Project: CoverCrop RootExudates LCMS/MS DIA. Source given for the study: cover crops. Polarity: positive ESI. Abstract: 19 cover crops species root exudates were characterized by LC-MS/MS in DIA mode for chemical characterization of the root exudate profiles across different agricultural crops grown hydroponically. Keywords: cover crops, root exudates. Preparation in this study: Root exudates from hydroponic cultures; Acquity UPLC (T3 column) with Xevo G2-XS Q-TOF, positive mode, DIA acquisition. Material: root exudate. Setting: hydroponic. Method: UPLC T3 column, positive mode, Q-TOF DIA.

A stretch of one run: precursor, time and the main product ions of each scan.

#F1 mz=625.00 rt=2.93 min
91.054:19 96.045:17 112.112:22 115.055:76 116.054:17 118.065:12 120.081:12 130.065:27 140.050:23 142.065:33 143.073:20 146.061:12 152.070:14 156.077:13 157.081:15 158.096:38 167.060:13 169.076:45 170.061:45 188.072:12 195.056:33 197.071:14 198.056:41 213.067:100 214.069:14 259.072:68 281.054:16 283.109:20

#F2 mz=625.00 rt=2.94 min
91.054:14 96.045:9 112.112:15 115.054:63 116.054:14 118.065:9 130.064:17 140.049:20 142.065:27 143.073:13 146.061:9 152.070:11 156.078:10 157.080:11 158.096:27 167.062:13 169.076:35 170.061:38 188.071:10 195.055:29 197.070:9 198.056:41 213.066:100 214.069:14 259.072:66 260.075:10 281.054:16 283.108:8

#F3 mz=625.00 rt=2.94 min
91.054:10 112.112:8 115.055:52 116.054:12 118.065:7 130.064:13 140.049:18 142.065:22 143.073:9 146.061:6 152.070:7 156.080:7 157.080:8 158.096:17 167.061:12 169.076:26 170.061:34 180.045:7 188.071:8 195.056:28 197.071:8 198.056:40 199.060:6 213.066:100 214.069:15 259.072:65 260.076:10 281.054:17

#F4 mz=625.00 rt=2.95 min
91.055:8 112.113:6 115.054:50 116.053:10 118.065:7 130.064:10 140.049:17 142.066:22 143.073:7 152.070:5 156.079:5 158.096:10 167.061:11 169.076:22 170.061:34 180.045:6 188.071:7 195.056:27 196.053:7 197.071:6 198.056:41 199.059:6 213.066:100 214.070:14 242.047:6 259.072:65 260.075:10 281.054:17

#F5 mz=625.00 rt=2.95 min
91.054:9 112.112:6 115.055:57 116.054:13 118.066:7 130.064:11 140.049:19 142.065:25 143.071:7 152.071:6 156.079:6 158.096:8 167.062:11 169.077:26 170.061:41 171.063:6 180.045:6 188.071:9 195.056:28 197.071:6 198.056:40 199.060:5 213.066:100 214.069:15 242.047:6 259.072:67 260.076:10 281.054:16

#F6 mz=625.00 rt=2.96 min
91.055:13 112.112:7 115.055:72 116.055:16 118.066:10 130.064:13 140.050:22 142.066:31 143.072:8 147.046:9 152.070:8 156.078:8 157.079:6 158.096:6 167.062:13 169.077:35 170.062:50 171.063:7 180.045:6 188.072:11 195.056:31 197.071:8 198.056:40 213.067:100 214.070:15 259.072:66 260.076:9 281.054:15

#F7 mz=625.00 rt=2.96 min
91.054:20 112.112:12 115.054:96 116.054:21 118.066:13 120.082:10 130.064:22 140.050:32 142.066:43 143.071:11 146.061:12 147.047:17 152.071:12 156.079:14 167.062:16 169.076:62 170.062:68 171.063:9 188.071:17 195.056:41 197.071:14 198.056:42 213.066:100 214.070:14 259.072:70 260.076:11 267.114:10 281.054:14

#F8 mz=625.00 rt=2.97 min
91.054:26 112.112:16 115.054:100 116.054:21 118.065:15 120.081:13 130.064:28 138.056:14 140.050:32 142.065:46 143.071:12 146.060:15 147.047:27 152.070:17 156.079:18 157.078:13 167.062:19 169.077:85 170.062:66 188.071:19 195.056:47 197.071:19 198.056:30 201.065:12 213.067:80 241.062:12 259.073:54 259.109:12

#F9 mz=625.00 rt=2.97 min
91.055:30 112.112:23 115.055:89 116.055:20 118.066:15 120.081:18 130.064:37 138.056:19 140.050:31 142.065:37 146.061:21 147.048:30 152.071:18 156.079:19 157.077:18 167.063:17 169.076:100 170.063:53 172.072:14 188.072:18 195.056:41 197.071:17 198.057:19 201.065:16 210.078:16 213.067:54 259.073:38 259.110:17

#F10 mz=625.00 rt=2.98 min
91.055:24 112.113:27 114.092:13 115.054:62 120.081:18 130.065:36 138.056:22 140.050:18 142.065:25 146.060:21 147.045:17 152.071:15 156.079:23 157.077:18 169.077:100 170.061:26 172.073:13 188.073:14 195.056:28 197.071:16 201.066:16 210.077:16 213.066:27 259.073:22 259.109:15 279.094:16 281.148:15 319.137:14

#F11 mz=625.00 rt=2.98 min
84.045:13 91.055:23 112.112:28 114.092:16 115.055:46 120.081:18 121.077:15 130.064:38 138.055:28 142.065:19 146.061:25 147.050:21 152.070:14 156.079:24 157.076:20 158.095:14 169.077:100 170.062:18 172.073:15 195.056:14 201.067:14 210.077:16 213.066:19 259.072:16 259.109:16 279.094:15 281.148:23 319.136:16

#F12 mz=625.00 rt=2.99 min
77.039:12 84.045:13 91.055:21 110.068:13 112.113:34 114.092:17 115.054:36 120.081:17 121.077:13 130.064:36 138.056:29 142.065:14 144.080:12 146.061:27 156.080:23 157.077:18 169.076:100 172.074:16 173.071:14 201.067:12 210.078:14 213.067:12 259.072:13 259.109:13 279.095:14 281.148:24 319.138:19 455.116:14

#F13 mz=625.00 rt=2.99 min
77.039:15 91.055:21 112.112:37 114.092:14 115.054:32 120.081:16 121.075:12 127.041:15 130.064:39 138.055:27 144.080:12 146.061:30 154.064:13 156.079:26 157.076:15 158.061:12 169.076:100 170.079:13 172.073:15 173.071:12 201.066:14 259.108:17 279.095:15 281.148:23 319.137:22 345.151:12 393.246:13 455.117:14

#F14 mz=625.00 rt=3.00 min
77.039:15 84.045:14 91.054:23 104.107:15 112.113:42 115.055:32 120.082:20 122.096:16 127.041:17 130.064:48 136.076:16 138.056:27 146.061:35 147.054:22 152.070:15 156.079:28 157.078:21 158.063:15 169.077:100 172.073:16 201.066:18 259.109:20 279.094:15 281.148:18 305.156:14 319.137:29 393.248:18 455.116:19

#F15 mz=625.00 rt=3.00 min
77.039:23 84.045:27 91.054:30 104.107:23 112.112:58 115.054:42 120.081:28 122.096:22 123.084:20 130.064:69 136.076:20 138.056:35 144.080:22 146.061:52 147.052:36 152.070:20 156.079:43 157.078:27 158.060:20 169.076:100 172.073:25 201.065:22 259.109:28 279.094:26 305.156:26 319.136:42 393.248:23 455.116:26

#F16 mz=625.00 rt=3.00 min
77.039:34 84.045:38 91.054:51 104.107:43 112.112:76 115.054:56 120.081:40 122.096:35 127.041:35 130.052:32 130.064:90 136.076:36 138.056:43 144.079:32 146.060:76 147.055:53 156.080:69 157.077:36 169.077:100 172.073:38 201.065:32 227.081:31 259.109:38 279.094:40 305.158:47 319.137:76 393.248:38 455.117:39

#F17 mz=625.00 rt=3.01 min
77.039:29 84.045:44 91.054:36 100.113:27 104.107:33 112.113:58 115.054:38 120.081:33 121.086:26 127.040:29 130.050:27 130.062:100 136.076:29 138.056:31 144.080:26 146.061:64 147.054:58 156.079:55 157.077:29 158.094:25 169.077:58 201.049:33 259.108:33 279.094:33 305.157:44 319.137:62 393.247:30 455.117:32

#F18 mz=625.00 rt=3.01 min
77.039:36 84.045:61 91.054:38 100.112:38 104.108:33 106.066:32 112.112:48 115.054:35 120.081:30 130.054:100 130.065:50 138.056:33 146.060:59 147.054:53 156.079:55 157.077:27 158.095:29 169.077:37 172.073:26 201.064:33 212.129:29 252.084:28 259.108:33 279.094:28 305.156:52 319.137:66 393.246:32 455.117:27

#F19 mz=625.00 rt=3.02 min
77.039:24 84.045:50 91.055:20 100.113:33 104.107:13 106.065:23 112.112:25 115.054:18 120.081:14 122.097:15 130.054:100 138.055:17 143.074:14 146.061:30 147.052:20 156.079:30 158.061:14 158.096:16 169.078:16 188.095:15 212.129:30 229.155:20 252.086:22 259.110:18 279.094:15 305.158:36 319.137:35 393.248:19

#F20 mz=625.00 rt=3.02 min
77.039:25 79.054:14 83.086:12 84.045:56 91.055:11 100.113:37 104.050:9 106.065:31 112.113:16 115.054:11 120.082:9 124.076:13 130.053:100 138.055:13 144.081:10 146.061:20 156.079:19 157.077:10 158.095:11 183.150:9 212.128:36 229.155:22 252.085:16 259.109:12 279.094:9 305.157:28 319.137:23 393.248:13

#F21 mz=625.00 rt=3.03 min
77.039:26 79.054:14 83.086:12 84.045:55 85.030:8 91.054:8 100.112:40 102.055:7 106.065:34 112.113:12 115.054:7 124.076:12 130.051:100 138.055:10 146.061:14 156.079:12 157.079:7 183.150:10 201.049:6 212.128:41 229.155:25 252.085:11 259.108:8 279.095:7 305.158:24 319.137:15 393.247:8 451.216:6

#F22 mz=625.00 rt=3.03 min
77.039:28 79.055:16 83.086:11 84.045:57 85.029:10 91.055:5 100.112:39 102.055:8 106.066:39 112.113:7 115.055:5 120.081:4 124.076:14 130.051:100 131.055:7 138.056:7 146.061:9 156.079:9 183.150:10 212.129:43 213.130:6 229.155:28 252.085:4 259.108:5 279.094:4 305.158:22 319.138:10 393.248:5

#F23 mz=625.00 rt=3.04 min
77.039:29 79.054:18 83.086:11 84.045:56 85.029:9 91.055:3 100.112:38 102.055:7 106.065:43 107.069:4 112.113:6 115.054:3 120.082:3 124.076:16 130.051:100 131.054:6 138.056:6 146.060:7 156.079:6 157.077:3 183.150:11 212.128:43 213.131:6 229.155:28 259.108:4 305.157:20 319.137:7 393.249:4

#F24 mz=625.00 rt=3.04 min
77.039:33 79.055:20 83.086:11 84.045:56 85.029:11 91.054:3 100.112:39 102.055:8 106.066:50 107.069:4 112.112:4 124.076:17 130.051:100 130.166:3 131.054:6 138.056:4 146.060:6 156.079:4 183.150:11 212.129:44 213.132:6 229.155:30 230.159:4 279.094:3 305.157:20 319.137:6 393.247:4 571.383:3

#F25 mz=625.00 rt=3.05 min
77.039:35 78.042:2 79.055:21 83.086:11 84.045:55 85.029:10 100.112:39 102.055:8 106.065:52 107.069:5 112.113:3 124.076:18 130.051:100 130.166:3 131.054:6 146.061:5 156.077:3 183.150:10 212.128:43 213.131:6 229.155:30 230.158:4 279.094:3 305.158:20 319.137:5 393.247:3 451.215:3 571.381:4

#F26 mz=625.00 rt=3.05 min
77.039:36 78.041:2 79.055:22 83.060:3 83.086:11 84.045:56 85.029:11 100.112:39 102.055:8 106.065:55 107.069:5 112.113:3 124.076:19 130.050:100 130.166:3 131.054:6 146.060:4 156.079:3 183.150:10 212.128:42 213.131:6 229.155:30 230.158:4 305.157:19 306.161:3 319.136:5 393.247:3 571.382:3

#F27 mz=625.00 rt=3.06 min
77.039:38 78.041:3 79.055:23 83.086:10 84.045:56 85.029:11 100.113:38 101.116:2 102.055:8 106.066:58 107.069:5 112.113:3 124.076:19 130.051:100 130.166:3 131.054:6 146.061:4 156.079:3 183.150:10 212.129:43 213.131:6 229.155:30 230.159:4 305.158:21 306.163:3 319.137:4 393.247:3 495.239:2

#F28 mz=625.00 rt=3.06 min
77.039:38 78.042:3 79.055:23 83.086:11 84.045:56 85.029:11 100.112:38 102.055:8 106.065:57 107.069:5 124.076:19 130.050:100 130.165:4 131.054:6 146.060:3 156.079:3 157.076:3 158.061:3 183.150:11 212.129:43 213.131:6 229.155:30 230.158:3 305.158:23 306.161:3 319.136:3 393.247:3 495.236:3

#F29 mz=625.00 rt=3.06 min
77.039:37 78.042:3 79.054:22 83.086:11 84.045:55 85.029:11 100.112:38 102.055:7 106.065:56 107.069:5 124.076:19 130.051:100 130.165:3 131.054:6 146.061:3 156.080:3 157.077:3 158.061:4 183.150:10 212.129:42 213.131:6 229.155:29 230.159:4 305.158:25 306.161:3 319.138:3 393.248:2 495.236:2

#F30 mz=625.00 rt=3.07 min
77.039:36 78.043:3 79.055:21 83.086:10 84.045:53 85.029:10 100.112:38 102.055:8 106.065:54 107.069:4 124.076:18 130.051:100 130.166:4 131.054:6 146.060:2 156.080:3 157.077:3 158.060:3 183.149:10 212.129:42 213.131:6 229.155:29 230.158:4 305.158:28 306.161:4 319.136:3 393.248:2 495.236:3

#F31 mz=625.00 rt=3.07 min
77.039:33 78.042:2 79.055:20 83.060:2 83.086:11 84.045:54 85.029:11 100.112:38 102.055:8 106.065:51 107.069:4 124.076:16 130.051:100 130.165:4 131.054:6 156.079:3 157.077:3 158.060:3 183.150:10 212.129:42 213.131:6 229.155:30 230.158:3 305.158:28 306.162:4 319.136:2 393.249:2 495.237:3

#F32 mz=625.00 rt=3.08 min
77.039:30 79.054:18 83.061:2 83.086:11 84.045:55 85.029:11 100.112:38 102.055:7 106.065:45 107.069:4 124.076:15 130.050:100 130.165:4 131.054:6 156.079:3 157.076:2 158.061:2 183.149:10 201.065:2 212.128:43 213.131:6 229.155:29 230.158:4 305.157:26 306.161:3 319.137:2 495.237:3

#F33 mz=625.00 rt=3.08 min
77.039:27 79.054:16 83.060:2 83.086:10 84.045:56 85.029:11 100.112:38 101.116:2 102.055:8 106.065:42 107.069:3 124.076:13 130.050:100 130.165:4 131.053:6 156.080:3 183.150:11 212.128:43 213.131:6 229.155:30 230.158:4 305.157:21 306.161:3 495.237:3

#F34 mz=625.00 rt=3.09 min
77.039:27 79.054:16 83.060:2 83.086:10 84.045:56 85.029:12 100.112:37 101.115:2 102.055:8 106.065:41 107.069:3 124.076:13 130.050:100 130.165:4 131.054:6 156.080:3 183.149:10 212.128:43 213.131:6 229.155:30 230.158:4 305.157:19 306.162:2 495.238:3

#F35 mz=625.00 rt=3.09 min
77.039:30 78.042:2 79.054:18 83.060:2 83.086:11 84.045:55 85.029:12 100.112:38 101.115:2 102.055:8 106.065:46 107.069:4 124.076:15 130.050:100 130.165:4 131.054:6 156.079:3 183.150:11 212.128:43 213.131:6 229.155:31 230.158:4 305.157:18 306.162:2 495.239:4

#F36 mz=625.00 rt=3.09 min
77.039:36 78.042:3 79.055:23 83.060:2 83.086:11 84.045:55 85.029:12 100.112:37 101.116:2 102.055:8 106.066:55 107.069:5 124.076:18 130.050:100 130.166:4 131.054:6 156.079:3 183.149:10 212.129:43 213.131:5 229.155:30 230.157:4 305.157:20 306.162:3 319.137:2 477.224:3 495.237:6

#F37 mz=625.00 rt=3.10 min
77.039:47 78.042:4 79.055:28 80.056:2 83.086:10 84.045:53 85.029:11 100.112:37 102.055:7 106.065:68 107.069:6 124.076:22 130.050:100 130.165:4 131.054:6 156.079:4 183.149:10 212.128:42 213.131:6 229.155:31 230.158:4 259.107:2 305.157:29 306.162:4 319.136:3 393.247:2 477.223:4 495.235:9

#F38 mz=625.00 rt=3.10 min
77.039:55 78.042:4 79.055:33 83.086:10 84.045:52 85.029:10 100.112:36 102.055:7 106.066:82 107.069:6 124.076:28 130.051:100 130.165:3 131.054:6 146.061:3 156.079:5 183.150:10 212.129:41 213.131:5 229.155:31 230.158:3 305.158:46 306.162:6 319.137:5 393.248:3 451.215:3 477.224:7 495.235:12

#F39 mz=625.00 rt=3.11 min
77.039:65 79.055:38 83.086:11 84.045:51 85.029:9 100.112:40 102.055:8 106.065:94 107.069:7 112.113:5 124.076:32 130.051:100 131.055:6 146.061:5 156.079:9 157.077:5 158.061:6 183.150:10 211.051:5 212.129:41 213.131:6 229.155:30 305.158:83 306.161:11 319.137:8 393.248:6 477.223:8 495.234:14

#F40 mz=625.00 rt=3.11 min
77.039:42 79.054:26 83.086:7 84.045:32 85.029:6 100.112:25 102.055:5 106.065:63 107.069:5 112.112:6 124.076:22 130.052:68 146.061:7 156.079:11 157.078:7 158.060:7 183.149:6 211.051:8 212.128:27 229.154:19 259.108:6 305.157:100 306.161:13 319.136:10 393.246:7 451.216:5 477.223:5 495.234:11

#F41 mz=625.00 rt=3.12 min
77.039:21 79.055:13 83.086:4 84.045:16 91.054:4 100.112:14 106.065:31 112.113:5 120.081:4 124.076:11 129.070:4 130.054:37 146.060:7 156.079:11 157.077:6 158.061:6 184.074:4 211.051:12 212.128:14 229.155:10 259.108:6 261.131:4 305.157:100 306.161:12 319.137:12 393.247:9 451.215:5 495.234:7

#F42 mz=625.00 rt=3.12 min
77.039:12 79.055:7 84.045:10 91.054:4 100.112:10 106.065:16 112.112:5 115.055:4 120.081:4 124.076:6 129.068:4 130.055:23 130.065:8 146.060:7 156.079:12 157.078:5 158.061:4 184.073:4 211.050:15 212.128:8 229.154:6 259.108:6 261.131:6 305.157:100 306.161:13 319.137:17 393.247:10 451.215:4

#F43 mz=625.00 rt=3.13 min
77.039:7 79.055:4 84.045:6 91.055:5 100.112:8 106.065:9 112.112:4 115.054:4 120.081:4 129.069:4 130.054:12 130.064:10 144.081:4 146.060:8 154.065:4 156.079:13 157.079:5 184.072:4 211.050:15 212.128:6 229.154:4 259.108:8 261.131:8 305.157:100 306.161:13 319.136:24 393.247:10 451.214:4

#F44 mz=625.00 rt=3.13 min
77.038:5 79.054:3 84.044:4 91.054:4 100.112:7 106.065:5 112.113:3 115.054:3 120.081:4 121.088:3 128.061:4 129.069:4 130.061:15 146.060:8 154.065:4 156.080:12 184.075:4 211.051:13 212.128:4 259.108:7 261.131:7 279.094:3 305.157:100 306.161:13 319.137:24 320.141:3 393.246:11 451.215:4

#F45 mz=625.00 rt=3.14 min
77.039:3 84.045:3 91.055:4 100.112:5 106.066:3 112.113:3 115.054:3 120.081:3 121.088:3 129.069:4 130.055:5 130.065:7 146.060:6 154.065:3 156.080:10 184.074:3 211.051:7 212.128:3 259.108:5 261.131:4 305.158:100 305.335:3 306.161:13 307.164:3 319.137:14 321.132:3 393.247:11 451.215:3

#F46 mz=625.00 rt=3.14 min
77.039:2 89.060:2 91.055:3 100.112:3 106.066:2 120.081:2 121.089:2 129.069:2 130.062:8 146.060:5 156.080:7 157.081:2 184.073:3 211.052:3 259.108:4 305.157:100 305.334:4 306.162:14 307.164:2 319.136:6 321.130:3 393.247:11 451.215:2

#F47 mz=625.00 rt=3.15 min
89.060:2 91.055:2 100.113:3 128.061:2 129.069:2 130.062:6 146.060:5 156.079:6 184.073:2 259.108:3 305.158:100 305.334:4 306.161:14 307.164:3 319.136:2 321.129:3 393.247:11

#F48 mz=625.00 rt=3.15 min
89.060:2 91.054:3 100.112:3 120.081:2 129.068:2 130.062:7 146.060:6 156.079:6 184.073:2 259.107:3 305.157:100 305.334:4 306.161:14 307.163:3 321.129:3 393.247:11 394.250:2

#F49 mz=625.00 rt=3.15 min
77.039:3 89.060:2 91.055:4 100.113:3 112.113:2 115.054:2 120.081:3 121.088:3 128.061:3 129.069:3 130.062:9 144.081:3 146.060:9 150.078:3 154.065:2 156.080:9 174.055:2 184.074:3 199.087:2 259.109:4 305.158:100 305.335:3 306.162:13 307.164:3 321.129:3 393.248:15 394.250:3 451.216:3

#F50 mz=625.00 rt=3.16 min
77.039:5 91.054:7 100.112:5 112.112:5 115.055:5 120.081:6 121.088:5 128.062:5 129.069:7 130.063:16 144.081:5 146.060:17 150.078:7 154.065:5 156.080:18 157.079:4 174.054:5 184.073:5 199.085:4 212.128:4 259.108:7 279.093:4 305.157:100 306.161:13 393.247:27 394.250:6 451.215:5 495.237:4

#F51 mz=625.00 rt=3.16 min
77.039:11 91.054:15 100.112:10 112.112:11 115.054:11 120.081:12 121.088:14 122.096:10 129.069:15 130.063:41 144.080:11 146.060:43 150.077:17 154.066:13 156.080:41 157.080:10 174.054:12 184.073:11 199.087:11 259.108:18 305.157:100 306.162:13 350.114:11 393.247:76 394.249:15 396.118:14 451.214:10 495.236:9
